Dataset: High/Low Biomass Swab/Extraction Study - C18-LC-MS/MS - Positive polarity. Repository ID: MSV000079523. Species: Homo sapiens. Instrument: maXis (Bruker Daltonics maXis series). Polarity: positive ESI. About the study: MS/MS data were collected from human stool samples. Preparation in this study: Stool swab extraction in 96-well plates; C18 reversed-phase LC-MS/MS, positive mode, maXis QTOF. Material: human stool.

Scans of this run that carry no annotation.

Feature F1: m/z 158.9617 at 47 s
     Mass Rel. Int.
 148.0397        65
 147.9623        36
 141.9608        44
 141.0863        42
 140.1621        44
 139.9691        61
 137.0303        75
 135.9443        49
 134.0123        63
 125.0043        55
 116.9752        61
 115.9769        38
 113.0558       100
  99.0821        34
  97.9948        55
  97.9708        97
  97.0659        57
  96.9612        59
  81.0314        52

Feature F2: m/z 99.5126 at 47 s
     Mass Rel. Int.
  90.0064        87
  79.0941        19
  79.0181       100

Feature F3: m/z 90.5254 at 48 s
     Mass Rel. Int.
  88.9944        15
  88.0572        11
  88.0232       100
  88.0068        42
  80.0180        19
  79.0172       100

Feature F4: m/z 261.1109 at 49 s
     Mass Rel. Int.
 261.1136       100
 259.0652        16
 248.9231         6
 247.8702        19
 245.0697        18
 243.1338        13
 243.0887         8
 240.0665        12
 239.9556         5
 239.0572        18
 235.0014        22
 232.9274        14
 231.9453        18
 225.1407        10
 225.1079        18
 221.0516        12
 221.0072        15
 219.0490        11
 215.0071        12
 213.0293        21
 195.0482         5
 191.7799         6
 185.0152        12
 179.9126        17
 178.9512        14
 152.0457        15
 149.0938        11
 143.9940        11
 139.1142        14
 113.0600        16
 102.0668        18
  99.0444        16

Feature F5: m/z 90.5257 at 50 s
     Mass Rel. Int.
  90.5277        65
  88.0226       100
  87.5040        57
  79.0164        55

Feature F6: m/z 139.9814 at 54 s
     Mass Rel. Int.
 139.9811       100
 126.9722        26
 125.0572        11
 124.0432         5
 123.0752        23
 122.1001        21
 121.9727        24
 121.0369        21
 116.9671        44
 109.8778         9
 104.0164        38
  98.9554        45
  97.9572        20
  97.0619        25
  95.0878        20
  93.0438        25
  82.0313        23
  80.9445        21

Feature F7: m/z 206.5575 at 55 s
     Mass Rel. Int.
 204.0507        54
 203.0391        36
 197.0022        41
 195.0925        63
 195.0426        69
 193.1010        52
 191.0564        60
 189.1731        12
 189.0705       100
 188.0591        35
 186.9782        39
 186.0550        54
 183.0032        36
 179.0017        38
 171.1053        60
 171.0325        34
 170.1237        41
 167.0646        48
 164.2039        37
 162.0101        41
 160.9868        39
 160.0523        10
 153.0869        46
 149.0996        57
 147.0639        53
 141.9519        52
 125.9839        40
 121.0697        61
 120.0023        20
 118.0652        40
 117.0671        66
 105.0333       100

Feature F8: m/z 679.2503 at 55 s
     Mass Rel. Int.
 622.3803         4
 587.8455         4
 585.5003         8
 578.5980         5
 577.5607         8
 567.3430         6
 539.4835         8
 531.0750         6
 487.2589         6
 445.4925         7
 432.0289         4
 431.5001         7
 422.0331         9
 416.0584         6
 409.7964         6
 402.8192         5
 395.1982         4
 394.9373         6
 374.0779         4
 367.1420         8
 366.1870         6
 366.1381        13
 365.1920         8
 365.1340       100
 365.0845         4
 351.1976         7
 338.1067        11
 337.1061        65
 331.7316         4
 321.1815         6
 310.0277         6
 307.1185         5
 298.1743         5
 297.2104         7
 172.0949         5
 151.1032         5

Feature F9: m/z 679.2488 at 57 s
     Mass Rel. Int.
 602.0787         6
 587.7009         6
 582.1424        11
 581.6340         6
 581.2841         6
 573.1638         6
 530.1500         6
 525.1263         7
 520.5530         5
 501.0611         7
 485.0801         5
 483.1335         5
 470.1597         6
 461.9361         8
 448.0434         6
 423.1039         5
 383.2236         5
 368.3741         7
 367.1426         8
 366.1390        20
 365.1354       100
 365.0618         5
 363.2179         5
 354.2109         5
 338.1082        10
 337.2440         5
 337.1026        41
 328.0483         7
 327.1846         6
 311.0964        11
 263.0031         6
 237.0753         9
 229.0053         7
 160.9867         5
 149.0573         8
 145.0168         7

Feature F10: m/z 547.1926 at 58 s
     Mass Rel. Int.
 526.9872         4
 525.1813         4
 489.1481         5
 443.9540         4
 437.5013         5
 429.1907         4
 382.0609         7
 381.7928         4
 379.8452         5
 358.0757         4
 340.1656         4
 340.0908         5
 339.1308         6
 339.0967         6
 338.1393         5
 338.1085        44
 337.1647         5
 337.1044       100
 336.9814         5
 335.0898         6
 323.0908        11
 317.0122         5
 299.9280         4
 296.0395         6
 295.0312         6
 279.1493         5
 279.0396         5
 252.0520         6
 238.7375         4
 235.0837         5
 234.0818         7
 233.0780        18
 213.1888         4
 197.1166         4
 149.0598         6
 130.1144         4

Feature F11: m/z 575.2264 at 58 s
     Mass Rel. Int.
 545.1602        14
 516.3132        12
 511.1608        14
 507.5084        14
 499.1007        12
 495.2218        15
 458.2432        16
 432.6906        16
 429.2813        12
 429.0301        12
 419.9814        18
 417.0691        13
 380.8882        13
 366.1396        52
 365.1959        22
 365.1359        73
 352.9848        11
 340.1238        13
 338.1071        18
 337.1482        12
 337.1054       100
 334.2097        12
 323.0693        13
 291.9488        14
 277.0174        14
 267.0605        13
 266.2537        11
 262.1216        24
 261.1069        61
 249.0391        12
 240.9668        16
 233.0787        13
 201.0608        15
 183.1404        15
 178.9963        12
  99.0444        14

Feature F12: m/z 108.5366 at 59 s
     Mass Rel. Int.
  98.5110       100
  97.0256        44
  94.6830        48
  88.0236        43

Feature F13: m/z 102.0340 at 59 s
     Mass Rel. Int.
 100.0680         1
 100.0342        12
  97.0972         2
  97.0580         1
  97.0279        35
  91.0244         6
  88.0228       100
  84.9588        18
  79.0177        38

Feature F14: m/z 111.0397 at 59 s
     Mass Rel. Int.
 109.0291        41
 100.0680        10
 100.0183        45
  99.0131        94
  97.0291       100
  93.0707        30
  91.0258        47
  88.0226        48

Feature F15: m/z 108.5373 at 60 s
     Mass Rel. Int.
  97.9926        86
  97.0364       100
  87.0053        76
  86.0224        86
  82.0133        58

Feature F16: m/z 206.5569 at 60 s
     Mass Rel. Int.
 204.0560        45
 203.0249        49
 197.0137        43
 196.0351        18
 195.0510        41
 188.0735        34
 182.9709        30
 182.1301        41
 178.9990        15
 178.0056        30
 177.1657        26
 175.0444        39
 167.0492        47
 167.0312        45
 165.9563        44
 165.1096        34
 162.0607        34
 162.0050        21
 149.0841        36
 146.0621       100
 129.0100        43
 117.0542        28
 107.0555        28
 106.0378        34
 105.0735        37
 105.0326        71
  83.0465        41

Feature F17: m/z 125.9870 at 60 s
     Mass Rel. Int.
 124.0531        89
 115.0281        82
 112.0433        17
 109.0997        68
  97.0639        63
  95.0180        94
  84.9627        89
  83.0447        42
  78.9527       100

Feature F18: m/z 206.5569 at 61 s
     Mass Rel. Int.
 205.0440        40
 196.7677        14
 195.0452        31
 194.0136        47
 190.0737        45
 189.0773        47
 189.0445        28
 188.0678        58
 186.0630        29
 179.0008        78
 177.0359        43
 171.0376        34
 166.9745        36
 164.0459        44
 161.9973        32
 158.0762        50
 149.1016        43
 149.0572        36
 148.0613        23
 146.9939        25
 146.0569        61
 145.0191        32
 143.0720        40
 132.0811        28
 121.0630        40
 120.0915        45
 118.0587        26
 108.9958        33
 106.0314        29
 105.0327       100
 100.0739        43

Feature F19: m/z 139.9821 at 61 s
     Mass Rel. Int.
 139.9836       100
 129.0302        19
 126.9721         7
 125.8455        11
 125.0949        17
 125.0482        15
 125.0171        12
 122.0406        13
 121.9707        16
 121.0783        16
 121.0411        12
 117.0455        19
 116.9663        20
 109.0934         5
 108.0369        20
  99.0780        10
  98.9830        14
  98.9532        11
  97.9905        11
  97.0756        13
  97.0246        16
  95.0517        18
  91.0296        16
  82.0248        16
  81.9611        16
  79.0162        12

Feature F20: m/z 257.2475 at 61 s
     Mass Rel. Int.
 257.2439       100
 241.1518        41
 241.0839        37
 240.1371        31
 240.0047        41
 239.1492        78
 239.1287        82
 239.0784        44
 238.1233        47
 223.9994        51
 215.0228        43
 208.0614        33
 205.1237        41
 203.1409        32
 200.9339        42
 200.1174        40
 198.0135        38
 184.0481        57
 181.0904        56
 179.0042        60
 174.0330        66
 168.9664        41
 165.0226        41
 164.0829        53
 163.0770        85
 145.1197        45
 143.0887        52
 133.0838        39
 125.0571        33
 115.0750        50
 113.1296        34
 105.0326        34
 103.0816        37
 101.0749        60
  99.0859        41
  89.0581        36

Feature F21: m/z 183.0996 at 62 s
     Mass Rel. Int.
 183.0979       100
 180.0164         9
 170.0302        11
 167.0105        13
 165.9869        10
 165.0898        13
 165.0533        10
 164.9971        11
 163.0060        14
 162.0096        10
 161.0497        12
 160.9740         8
 159.9686        60
 159.0952        12
 151.9965         9
 147.1144         9
 144.0010        30
 142.9816         8
 142.1721         8
 141.9820        23
 141.9576        45
 140.9633         8
 137.0907        11
 131.9737        10
 126.9721         8
 123.0839        11
 113.9638        20
 105.0326        21
  97.9920        11
  97.9684        34
  97.0618         9
  85.1046         8

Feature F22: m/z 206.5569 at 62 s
     Mass Rel. Int.
 204.8134        39
 197.0188        48
 196.0516        58
 195.0485       100
 188.9707        50
 188.1025        79
 188.0701       100
 187.9744        45
 187.9281        49
 187.1630        45
 185.0636        49
 183.9941        54
 183.0030        32
 182.0870        50
 174.9627        51
 174.1012        57
 170.9986        50
 167.0182        25
 164.9843        46
 162.8334        46
 162.0074        46
 161.0649        61
 160.0924        35
 146.0577        93
 145.0191        39
 144.0773        52
 132.9737        42
 126.9833        61
 114.9641        47
 107.0410        45
 105.0330        46
  92.9555        45
  84.9579        33

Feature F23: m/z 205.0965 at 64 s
     Mass Rel. Int.
 196.8961        43
 195.0497        92
 189.0761        54
 188.0723        83
 187.9963        63
 180.9754        70
 179.0095        43
 176.0136        43
 175.0075        35
 171.0480        43
 169.0853        86
 163.0797        43
 163.0340        45
 163.0044        51
 160.9918        46
 157.9963        46
 153.0967        40
 153.0352        45
 148.0395        40
 146.0564        56
 144.1116        70
 143.0768        37
 141.9589        47
 139.9760        37
 132.0811        50
 130.0622        49
 129.0529        34
 118.0673        31
 115.0537        41
 115.0046        62
 114.9705        47
 111.1170        54
 111.0458        44
 105.9352        41
 105.0334       100
  98.0004        41

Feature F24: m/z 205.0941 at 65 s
     Mass Rel. Int.
 197.0131        27
 196.0738        39
 195.0550        39
 189.0756        35
 188.0707       100
 187.0650        27
 184.0912        23
 181.0101        39
 178.9982        95
 173.0168        36
 170.1079        41
 170.0535        31
 169.0878        28
 169.0154        33
 165.9510        24
 164.0764        41
 163.0186        41
 161.1304        26
 158.9648        43
 151.0323        39
 146.0596        27
 145.0550        25
 144.0791        32
 137.9883        32
 133.0861        44
 132.0833        32
 130.0825        30
 126.0596        24
 120.0871        31
 115.0046        36
 108.9958        28
 107.0863        30
 105.0331        87
  95.0877        42

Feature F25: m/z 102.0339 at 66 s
     Mass Rel. Int.
 100.0460        19
 100.0301        23
  98.0338        26
  97.9472         6
  97.0287       100
  94.9055         6
  89.0224        32
  88.0474        19
  88.0234        92
  84.9597        12
  79.0169        80
  78.9190        22

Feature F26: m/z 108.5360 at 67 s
     Mass Rel. Int.
 106.0334       100
  97.0265        23
  81.0725        94

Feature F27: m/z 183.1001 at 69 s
     Mass Rel. Int.
 183.0991       100
 177.9821        29
 167.9831        19
 167.1081        13
 167.0772        12
 165.0917        15
 163.0770        15
 163.0237        12
 161.0517        15
 159.9673        32
 158.9949        12
 156.0728        11
 155.1158        14
 147.0806        11
 143.9937        17
 142.9518        11
 141.9580        60
 138.0957        10
 138.0584        16
 137.9673        13
 131.9783        12
 126.0507        10
 125.9926        12
 125.0578        18
 125.0304        18
 123.0787        29
 115.9789        13
 113.9642        34
  99.0463        10
  98.9750        13
  97.9738        28
  97.0677        15
  95.0567        15
  93.8625        10
  93.0265        18
  75.1069        11

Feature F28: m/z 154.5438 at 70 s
     Mass Rel. Int.
 153.0425        52
 152.0381        54
 146.0384        35
 145.1316        15
 145.0191        50
 143.0315        28
 137.0928        31
 127.0706        51
 126.0395        46
 125.0971        41
 123.0310        34
 119.0848        38
 115.0749        27
 113.9640        41
 112.0726        14
 109.0663        42
 105.0333       100
 100.9889        43
  98.9691        40
  97.9905        49
  95.0838        47

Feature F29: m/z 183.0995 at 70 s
     Mass Rel. Int.
 183.0995       100
 179.9870        16
 177.9823        14
 171.0635        14
 168.0372        11
 167.1055        15
 166.0022        10
 165.0937        13
 164.9938         8
 162.0276        13
 162.0011        11
 160.9689         9
 159.9697        17
 159.0650        14
 157.9912        12
 156.0703        12
 155.0709        13
 147.0719        12
 142.9554         9
 141.9594        54
 137.1055        20
 137.0208        11
 128.9873        11
 126.9653        11
 125.9851        12
 125.0581        25
 124.0342        13
 123.0441        14
 113.9631        18
 110.1070        10
 105.0332        15
  98.9731         9
  97.9661        29
  95.0373        13
  94.0726        12
  85.0697        13

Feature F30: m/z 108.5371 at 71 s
     Mass Rel. Int.
 106.0313        70
 102.9484        53
  97.0256       100
  88.0253        43
  87.0016        84
  81.0671        51

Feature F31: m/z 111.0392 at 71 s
     Mass Rel. Int.
 111.0415        50
 108.0141        65
 100.0799        26
  97.0310        41
  97.0128        47
  88.0240       100
  87.0039        58
  77.9962        49

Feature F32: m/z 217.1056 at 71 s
     Mass Rel. Int.
 217.1091       100
 215.0330        33
 213.9556        34
 212.2085        42
 207.0530        35
 205.9787        49
 197.0494        42
 197.0119        45
 195.0506        42
 194.9462        46
 193.9499        45
 192.9875        31
 190.9902        52
 188.0752        52
 184.1185        50
 183.1032        43
 178.9982        36
 178.0849        38
 177.9762        35
 175.0863        46
 165.9945        30
 165.0932        44
 160.9919        39
 155.1056        43
 141.0884        34
 139.0718        39
 131.9714        35
 125.9882        38
 123.0861        66
 121.0323        42
 113.0936        58
 111.0771        30
 106.0375        44
 105.0353        91
  97.0638        37
  88.9530        36

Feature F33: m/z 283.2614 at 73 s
     Mass Rel. Int.
 279.1424        41
 278.9830        50
 265.0513        43
 263.2579        46
 263.2353        51
 263.1740        51
 261.0688        59
 259.1738        59
 259.0298        57
 257.0082        60
 254.0208        81
 245.8863        37
 244.0037        54
 243.2310       100
 241.8995        52
 236.0661        55
 226.0662        63
 226.0154        81
 215.0652        70
 203.0871        50
 199.1679        50
 194.0579        57
 179.0042        44
 178.9297        52
 171.1312        52
 167.1004        72
 156.1101        61
 153.1631        49
 151.0983        66
 150.9712        53
 143.0030        48
 135.1098        53
 126.0686        50
 112.0853        50
 109.0996        44
 103.0735        45

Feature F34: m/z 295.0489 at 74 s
     Mass Rel. Int.
 285.0664        56
 272.0300        52
 271.1257        81
 271.0079        59
 256.9095        55
 255.2392        51
 253.2484        99
 253.1028        81
 253.0554        80
 249.0766        53
 245.0640        63
 239.0078        77
 237.9946        64
 235.1628        57
 235.0470        64
 235.0257        65
 232.9091        53
 231.2069        56
 222.1139        59
 217.0027        71
 213.9413        81
 207.0589        68
 199.0613        56
 197.0189       100
 188.0263        73
 182.9090        65
 179.0022        63
 169.0181        65
 163.0467        87
 161.1306        65
 160.9852        71
 159.1028        61
 158.0063        63
 153.0943        49
 108.9564        89
 103.0413        81

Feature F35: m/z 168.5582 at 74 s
     Mass Rel. Int.
 159.0276        42
 157.0456        51
 151.0972        49
 151.0739        42
 151.0348        60
 149.9723        47
 145.0000        69
 144.9617        74
 143.9939        60
 143.1339        48
 142.0205        63
 141.0554       100
 139.9837        86
 136.9536        61
 133.9822        53
 132.9738        68
 128.0250        49
 126.9531        47
 123.1127        47
 123.0830        63
 109.0664        51
 109.0270        37
 108.9626        50
 105.0327        54
  96.9933        61
  87.0507        81
  84.9561        46
  81.9485        47

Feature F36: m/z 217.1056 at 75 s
     Mass Rel. Int.
 217.1075       100
 215.0187        25
 213.9966        13
 212.9305        13
 202.0544        11
 197.0106        24
 195.1925        13
 195.0488        18
 194.9425        14
 193.1037        16
 192.9490        16
 184.1021        13
 183.1025        35
 182.1086        21
 180.9755        24
 178.9979        28
 177.9551        13
 177.0095        14
 174.9891        14
 172.0924        17
 168.0142        14
 158.0938        14
 157.0905        12
 143.9915        15
 141.0909        21
 125.0572        18
 113.9623        11
 111.9696        14
 105.0356        43
  87.0451        15
  83.0827        24

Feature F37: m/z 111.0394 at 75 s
     Mass Rel. Int.
 101.0549        21
 100.0342        49
  99.0124        49
  97.0289        57
  96.0070        49
  91.0258        40
  90.0065        63
  88.0235        62
  87.0025       100
  77.9981        12

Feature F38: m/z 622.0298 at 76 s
     Mass Rel. Int.
 622.0264       100
 581.1214        39
 578.0294        34
 571.9842        38
 568.0018        37
 540.0012        34
 510.9001        30
 498.5012        35
 494.0898        28
 483.9819        48
 483.0289        42
 480.1013        30
 477.9908        35
 455.9903        39
 432.8809        48
 411.9850        31
 410.9686        33
 410.2878        32
 394.2504        35
 391.0710        40
 384.1468        26
 365.1300        62
 353.9978        29
 353.0969        31
 337.1091        35
 331.9583        28
 315.0894        28
 311.2649        41
 267.0166        32
 255.0424        35
 246.9319        36
 233.0791        35
 226.9131        33
 219.2020        33
 213.8745        34
 199.0586        28

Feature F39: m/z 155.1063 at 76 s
     Mass Rel. Int.
 155.1100       100
 151.0104        38
 149.9665        31
 145.0623         7
 145.0192        32
 143.0745        37
 137.1024        32
 137.0675        35
 134.0385        39
 132.0172        29
 122.1572        28
 109.0748        31
 105.0342        37
 100.9930        31
  99.0622        32
  88.0236        36
  81.0725        33

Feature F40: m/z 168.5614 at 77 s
     Mass Rel. Int.
 167.0209        58
 165.0176        18
 154.0577        78
 151.0722       100
 147.0365        89
 146.0890        30
 144.9607        65
 140.0278        84
 139.9784        49
 139.8632         7
 134.1388        15
 134.0651        77
 133.1000        57
 131.9533        62
 128.0212        82
 127.9531        57
 126.9744        66
 126.9540        66
 123.0796        46
 117.9659        80
 116.9607        78
 109.0270        54
 108.9378        57
 107.9605        69
 105.9782        32
 105.0356        85
  96.9953        42
